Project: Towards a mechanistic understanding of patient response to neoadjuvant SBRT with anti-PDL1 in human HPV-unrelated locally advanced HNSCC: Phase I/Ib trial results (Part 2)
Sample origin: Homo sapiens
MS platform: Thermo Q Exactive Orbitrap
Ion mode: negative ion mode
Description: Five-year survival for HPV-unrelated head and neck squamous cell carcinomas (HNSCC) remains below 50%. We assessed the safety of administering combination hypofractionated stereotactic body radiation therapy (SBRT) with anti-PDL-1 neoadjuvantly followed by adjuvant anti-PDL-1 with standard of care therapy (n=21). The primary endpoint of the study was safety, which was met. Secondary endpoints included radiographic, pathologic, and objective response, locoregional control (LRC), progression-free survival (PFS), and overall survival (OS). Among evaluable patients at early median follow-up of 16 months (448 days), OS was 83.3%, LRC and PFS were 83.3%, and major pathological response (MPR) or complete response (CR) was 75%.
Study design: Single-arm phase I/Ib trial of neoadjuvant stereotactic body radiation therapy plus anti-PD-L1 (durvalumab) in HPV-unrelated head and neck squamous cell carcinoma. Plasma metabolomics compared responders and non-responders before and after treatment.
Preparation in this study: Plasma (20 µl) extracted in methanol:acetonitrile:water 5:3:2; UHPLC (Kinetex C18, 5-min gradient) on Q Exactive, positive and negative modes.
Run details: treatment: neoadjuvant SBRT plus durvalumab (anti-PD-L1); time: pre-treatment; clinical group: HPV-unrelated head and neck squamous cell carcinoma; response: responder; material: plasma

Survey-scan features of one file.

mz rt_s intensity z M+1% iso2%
173.009 189 5.5e4 - - -
185.021 189 5.1e4 - - -
165.004 189 5.1e4 - - -
219.042 189 4.9e4 - - -
241.084 189 4.9e4 - - -
137.022 189 4.9e4 - - -
75.007 189 4.8e4 - - -
197.034 189 4.7e4 - - -
212.045 189 4.7e4 - - -
150.017 189 4.6e4 - - -
99.990 189 4.6e4 - - -
262.084 189 4.5e4 - - -
220.062 189 4.5e4 - - -
228.052 189 4.5e4 - - -
195.030 189 4.5e4 - - -
153.019 189 4.4e4 - - -
149.022 189 4.4e4 - - -
140.009 189 4.3e4 - - -
246.053 189 4.2e4 - - -
140.012 189 4.2e4 - - -
126.008 189 4.2e4 - - -
211.062 189 4.1e4 - - -
189.052 189 4.1e4 - - -
136.890 189 4.1e4 - - -
124.998 189 4.1e4 - - -
250.048 189 4.0e4 - - -
226.036 189 4.0e4 - - -
192.052 189 4.0e4 - - -
208.050 189 3.9e4 - - -
249.053 189 3.9e4 - - -
231.063 189 3.9e4 - - -
113.034 189 3.8e4 - - -
261.064 189 3.8e4 - - -
217.047 189 3.5e4 - - -
228.088 189 3.4e4 - - -
100.003 189 3.4e4 - - -
96.031 189 3.4e4 - - -
164.057 189 3.3e4 - - -
209.046 189 3.3e4 - - -
215.057 189 3.3e4 - - -
179.020 189 3.2e4 - - -
137.009 189 3.2e4 - - -
152.009 189 2.7e4 - - -
81.008 189 2.5e4 - - -
166.040 189 2.5e4 - - -
214.073 189 8.7e4 - - -
84.008 189 7.5e4 - - -
125.034 189 7.3e4 - - -
109.014 189 4.1e4 - - -
227.032 189 3.9e4 - - -
139.014 189 3.0e4 - - -
307.264 192 1.0e5 - - -
142.023 192 7.6e4 - - -
235.037 192 3.2e4 - - -
391.316 192 2.9e4 - - -
255.063 192 2.9e4 - - -
214.092 192 2.4e4 - - -
279.075 192 2.1e4 - - -
170.059 192 1.8e4 - - -
533.406 193 9.4e4 - - -
185.082 193 8.2e4 - - -
238.084 193 7.6e4 - - -
201.052 193 7.5e4 - - -
210.053 193 6.8e4 - - -
229.084 193 5.8e4 - - -
157.034 193 4.6e4 - - -
164.033 193 4.1e4 - - -
193.039 193 3.5e4 - - -
251.105 193 3.3e4 - - -
391.304 193 3.0e4 - - -
325.184 193 3.0e4 - - -
365.218 193 2.2e4 - - -
175.036 193 1.9e4 - - -
205.072 193 6.2e4 - - -
196.038 193 3.0e4 - - -
192.015 193 2.3e4 - - -
191.093 193 2.1e4 - - -
122.071 193 2.1e4 - - -
816.574 193 3.3e4 - - -
121.028 194 5.0e4 - - -
188.045 194 2.4e4 - - -
159.938 194 2.4e4 - - -
236.057 194 2.3e4 - - -
119.060 194 4.1e4 - - -
265.148 194 2.5e4 - - -
205.026 194 2.2e4 - - -
170.071 194 2.0e4 - - -
114.008 194 1.2e5 - - -
127.016 194 3.4e4 - - -
88.005 194 1.8e4 - - -
155.001 195 2.5e4 - - -
278.116 195 2.7e4 - - -
247.048 195 2.3e4 - - -
305.127 195 1.9e4 - - -
239.105 195 5.8e4 - - -
534.408 195 4.3e4 - - -
158.911 195 2.8e4 - - -
124.027 195 2.8e4 - - -
365.218 195 2.5e4 - - -
112.986 195 2.2e4 - - -
155.023 196 1.2e5 - - -
248.069 196 7.1e4 - - -
120.043 196 7.0e4 - - -
173.065 196 5.6e4 - - -
178.061 196 3.7e4 - - -
187.045 196 3.6e4 - - -
188.033 196 3.3e4 - - -
213.041 196 3.0e4 - - -
141.029 196 2.7e4 - - -
214.060 196 2.6e4 - - -
114.018 196 2.5e4 - - -
215.104 196 2.5e4 - - -
191.020 196 2.4e4 - - -
175.049 196 2.4e4 - - -
179.020 196 2.3e4 - - -
134.893 197 1.3e5 - - -
269.248 197 6.1e4 - - -
509.361 197 3.6e4 - - -
355.285 198 3.6e4 - - -
146.009 198 3.6e4 - - -
140.024 198 1.9e5 - - -
105.032 198 1.4e5 - - -
114.008 198 1.3e5 - - -
208.037 198 5.8e4 - - -
170.035 198 5.3e4 - - -
127.016 198 3.1e4 - - -
193.051 198 2.7e4 - - -
186.030 198 2.5e4 - - -
253.048 198 2.2e4 - - -
172.014 199 2.0e4 - - -
236.032 199 2.1e4 - - -
311.168 199 4.3e4 - - -
96.031 200 3.3e4 - - -
236.057 200 3.1e4 - - -
145.022 200 2.9e4 - - -
178.049 200 2.7e4 - - -
91.005 200 2.6e4 - - -
214.048 200 2.0e4 - - -
169.015 200 1.3e5 - - -
168.043 200 6.9e4 - - -
148.038 200 6.8e4 - - -
144.039 200 6.6e4 - - -
170.022 200 4.8e4 - - -
179.035 200 4.7e4 - - -
157.038 200 4.6e4 - - -
184.038 200 3.8e4 - - -
157.027 200 3.6e4 - - -
179.023 200 3.5e4 - - -
117.032 200 3.5e4 - - -
174.049 200 3.1e4 - - -
194.021 200 2.8e4 - - -
181.015 200 2.8e4 - - -
278.079 200 2.7e4 - - -
228.063 200 2.6e4 - - -
291.111 200 2.5e4 - - -
238.073 200 2.5e4 - - -
212.021 200 2.5e4 - - -
197.070 200 2.4e4 - - -
186.054 200 2.3e4 - - -
120.032 200 2.3e4 - - -
268.059 200 2.2e4 - - -
289.095 200 2.2e4 - - -
254.043 200 2.1e4 - - -
262.048 200 2.1e4 - - -
143.043 200 1.9e4 - - -
122.022 201 2.9e4 - - -
174.005 201 2.7e4 - - -
279.075 201 2.2e4 - - -
159.054 202 4.5e4 - - -
127.016 202 2.8e4 - - -
97.039 202 1.4e5 - - -
98.035 202 1.1e5 - - -
179.020 202 3.9e4 - - -
100.003 202 3.5e4 - - -
133.022 202 3.4e4 - - -
218.068 202 3.3e4 - - -
124.026 202 2.6e4 - - -
141.029 202 2.6e4 - - -
109.027 202 2.5e4 - - -
164.057 202 2.5e4 - - -
100.022 202 2.5e4 - - -
104.000 202 2.4e4 - - -
166.025 202 2.3e4 - - -
269.248 202 1.6e5 - - -
162.049 202 4.2e4 - - -
110.023 202 2.4e4 - - -
256.059 202 1.9e4 - - -
215.104 202 1.9e4 - - -
214.092 204 2.1e4 - - -
146.071 205 1.2e5 - - -
162.066 205 6.6e4 - - -
135.042 205 4.1e4 - - -
114.018 205 2.7e4 - - -
170.071 205 2.4e4 - - -
295.264 205 2.3e4 - - -
236.069 205 1.1e5 - - -
158.059 205 6.7e4 - - -
234.053 205 6.2e4 - - -
180.040 205 4.6e4 - - -
197.021 205 4.3e4 - - -
254.079 205 4.0e4 - - -
195.054 205 3.4e4 - - -
189.060 205 2.7e4 - - -
198.065 205 2.6e4 - - -
147.049 205 2.5e4 - - -
197.070 205 2.3e4 - - -
156.007 205 5.2e4 - - -
249.064 205 2.8e4 - - -
182.034 205 2.8e4 - - -
166.040 205 2.2e4 - - -
134.054 206 5.5e4 - - -
224.093 206 3.7e4 - - -
256.236 206 2.7e4 - - -
268.095 206 2.2e4 - - -
114.008 206 1.2e5 - - -
534.408 207 4.4e4 - - -
281.248 207 2.4e4 - - -
365.218 207 2.3e4 - - -
134.058 207 1.5e5 - - -
210.078 207 1.3e5 - - -
365.264 207 1.1e5 1 21 37
96.055 207 1.0e5 - - -
138.066 207 1.0e5 - - -
174.077 207 9.9e4 - - -
252.100 207 9.4e4 - - -
188.093 207 7.6e4 - - -
189.077 207 6.7e4 - - -
201.089 207 5.5e4 - - -
249.089 207 4.1e4 - - -
279.111 207 3.8e4 - - -
816.575 207 3.7e4 - - -
325.184 207 3.6e4 - - -
802.560 207 3.6e4 - - -
181.039 207 3.5e4 - - -
149.082 207 3.4e4 - - -
185.070 207 3.1e4 - - -
147.006 207 3.0e4 - - -
160.910 207 3.0e4 - - -
228.100 207 2.8e4 - - -
291.111 207 2.7e4 - - -
191.093 207 2.4e4 - - -
236.032 207 2.1e4 - - -
207.042 208 1.6e5 - - -
105.044 208 1.5e5 - - -
171.041 208 1.5e5 - - -
237.089 208 1.2e5 - - -
161.082 208 1.1e5 - - -
202.073 208 9.8e4 - - -
135.066 208 8.5e4 - - -
171.054 208 8.1e4 - - -
223.037 208 7.9e4 - - -
235.073 208 7.8e4 - - -
177.077 208 7.5e4 - - -
227.104 208 6.4e4 - - -
241.048 208 5.8e4 - - -
162.077 208 5.4e4 - - -
182.010 208 5.2e4 - - -
222.042 208 5.2e4 - - -
195.067 208 4.8e4 - - -
199.025 208 4.8e4 - - -
216.088 208 4.7e4 - - -
132.043 208 4.6e4 - - -
264.064 208 4.5e4 - - -
275.080 208 4.1e4 - - -
140.045 208 4.0e4 - - -
210.065 208 3.8e4 - - -
263.080 208 3.7e4 - - -
217.047 208 3.3e4 - - -
211.049 208 3.3e4 - - -
205.026 208 3.1e4 - - -
108.032 208 3.1e4 - - -
151.061 208 3.1e4 - - -
136.998 208 3.0e4 - - -
198.029 208 3.0e4 - - -
278.116 208 3.0e4 - - -
273.064 208 2.7e4 - - -
100.003 208 2.7e4 - - -
212.021 208 2.6e4 - - -
391.305 208 2.4e4 - - -
198.061 208 2.4e4 - - -
141.030 208 2.4e4 - - -
255.100 208 2.2e4 - - -
165.077 208 4.3e4 - - -
253.809 208 3.7e4 - - -
148.070 208 2.9e4 - - -
152.009 208 2.2e4 - - -
127.016 208 2.8e4 - - -
164.082 208 2.1e4 - - -
106.027 209 4.0e4 - - -
254.116 209 2.2e4 - - -
156.043 209 7.2e4 - - -
175.036 209 2.7e4 - - -
191.093 210 2.4e4 - - -
139.014 210 2.3e4 - - -
134.071 211 8.9e4 - - -
148.062 211 8.1e4 - - -
181.026 211 7.5e4 - - -
187.073 211 7.0e4 - - -
154.040 211 6.7e4 - - -
266.080 211 4.7e4 - - -
199.049 211 3.6e4 - - -
215.104 211 2.8e4 - - -
225.089 211 1.7e5 - - -
154.027 211 1.4e5 - - -
173.082 211 1.3e5 - - -
160.050 211 1.3e5 - - -
114.008 211 1.2e5 - - -
133.039 211 1.1e5 - - -
200.093 211 1.0e5 - - -
204.052 211 8.1e4 - - -
250.084 211 7.7e4 - - -
212.093 211 7.7e4 - - -
226.084 211 6.2e4 - - -
209.021 211 6.2e4 - - -
226.073 211 5.7e4 - - -
176.045 211 5.2e4 - - -
264.100 211 5.0e4 - - -
220.037 211 4.9e4 - - -
125.017 211 4.7e4 - - -
194.034 211 4.1e4 - - -
198.053 211 4.0e4 - - -
197.082 211 3.6e4 - - -
162.017 211 3.6e4 - - -
137.009 211 3.3e4 - - -
226.061 211 3.1e4 - - -
127.016 211 3.0e4 - - -
228.064 211 2.8e4 - - -
162.053 211 2.7e4 - - -
176.093 211 2.6e4 - - -
186.030 211 2.5e4 - - -
214.109 211 2.5e4 - - -
168.056 211 2.5e4 - - -
205.026 211 2.5e4 - - -
188.045 211 2.4e4 - - -
276.100 211 2.7e4 - - -
88.005 213 2.1e4 - - -
124.027 214 2.8e4 - - -
213.041 215 2.3e4 - - -
179.022 215 2.8e4 - - -
152.009 215 1.9e4 - - -
236.057 216 2.2e4 - - -
104.000 216 2.1e4 - - -
511.358 216 2.5e4 - - -
826.560 216 2.4e4 - - -
209.046 216 2.4e4 - - -
143.043 216 2.1e4 - - -
108.032 217 2.6e4 - - -
223.073 217 1.6e5 - - -
221.057 217 1.3e5 - - -
233.058 217 5.5e4 - - -
212.068 217 4.8e4 - - -
222.078 217 4.7e4 - - -
243.063 217 4.1e4 - - -
226.048 217 3.3e4 - - -
189.060 217 2.8e4 - - -
255.063 217 2.7e4 - - -
188.033 217 2.6e4 - - -
114.018 217 2.2e4 - - -
170.058 217 1.9e4 - - -
208.026 217 4.8e4 - - -
189.028 217 3.4e4 - - -
253.084 217 3.3e4 - - -
143.048 217 3.2e4 - - -
94.028 217 2.8e4 - - -
278.079 217 2.7e4 - - -
254.116 217 2.3e4 - - -
238.073 217 2.3e4 - - -
199.045 217 2.2e4 - - -
181.015 217 2.1e4 - - -
114.008 218 1.2e5 - - -
121.022 218 8.5e4 - - -
198.061 218 2.4e4 - - -
230.068 218 2.3e4 - - -
173.029 218 2.3e4 - - -
268.095 218 2.2e4 - - -
174.005 218 2.1e4 - - -
94.040 218 7.2e4 - - -
134.046 218 3.7e4 - - -
243.100 218 3.4e4 - - -
143.018 218 3.1e4 - - -
174.049 218 3.1e4 - - -
122.054 218 3.0e4 - - -
90.016 218 2.6e4 - - -
108.055 219 8.1e4 - - -
133.059 219 5.1e4 - - -
161.033 219 3.5e4 - - -
92.013 219 3.2e4 - - -
166.025 219 2.8e4 - - -
125.054 219 2.5e4 - - -
93.021 219 2.1e4 - - -
107.036 219 1.1e5 - - -
509.361 219 7.5e4 - - -
106.027 219 5.3e4 - - -
112.998 219 4.5e4 - - -
192.052 219 3.5e4 - - -
178.049 219 2.7e4 - - -
141.030 219 2.6e4 - - -
116.011 219 2.5e4 - - -
179.023 220 2.9e4 - - -
91.005 220 2.4e4 - - -
